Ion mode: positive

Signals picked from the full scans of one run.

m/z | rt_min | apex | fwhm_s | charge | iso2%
457.341 | 16.93 | 1.6e1 | 4 | - | -
384.338 | 16.93 | 1.3e1 | 4 | - | -
574.528 | 16.94 | 6.7e1 | 5 | - | -
714.677 | 16.94 | 3.6e1 | 6 | - | -
500.511 | 16.94 | 2.0e1 | 3 | - | -
456.457 | 16.94 | 1.8e1 | 8 | - | -
734.627 | 16.94 | 1.5e1 | 4 | - | -
522.494 | 16.95 | 7.0e1 | 6 | - | -
508.472 | 16.95 | 5.4e1 | 5 | - | -
702.686 | 16.95 | 5.3e1 | 7 | - | -
525.510 | 16.95 | 5.3e1 | 11 | - | -
629.564 | 16.95 | 5.1e1 | 5 | - | -
157.083 | 16.95 | 4.8e1 | 29 | - | -
712.663 | 16.95 | 4.2e1 | 6 | - | -
544.470 | 16.95 | 3.7e1 | 3 | - | -
493.443 | 16.95 | 2.6e1 | 4 | - | -
745.706 | 16.95 | 2.3e1 | 3 | - | -
666.691 | 16.95 | 6.4e1 | 2 | - | -
657.596 | 16.95 | 5.2e1 | 5 | - | -
506.470 | 16.95 | 4.2e1 | 3 | - | -
673.876 | 16.95 | 2.0e1 | 3 | - | -
768.735 | 16.95 | 1.8e1 | 4 | - | -
577.542 | 16.96 | 6.1e1 | 4 | - | -
510.499 | 16.96 | 6.0e1 | 12 | - | -
522.503 | 16.96 | 5.8e1 | 4 | - | -
556.580 | 16.96 | 4.8e1 | 4 | - | -
670.618 | 16.96 | 4.7e1 | 3 | - | -
680.707 | 16.96 | 4.2e1 | 5 | - | -
702.865 | 16.96 | 3.3e1 | 13 | - | -
497.483 | 16.96 | 2.3e1 | 4 | - | -
870.787 | 16.96 | 1.8e1 | 3 | - | -
586.523 | 16.97 | 6.3e1 | 11 | - | -
605.890 | 16.97 | 2.2e1 | 7 | - | -
143.066 | 16.97 | 2.1e1 | 15 | - | -
450.390 | 16.97 | 1.8e1 | 5 | - | -
692.685 | 16.98 | 6.3e1 | 3 | - | -
572.510 | 16.98 | 4.5e1 | 4 | - | -
547.501 | 16.98 | 3.4e1 | 4 | - | -
746.718 | 16.98 | 2.9e1 | 4 | - | -
103.956 | 16.98 | 2.3e1 | 14 | - | -
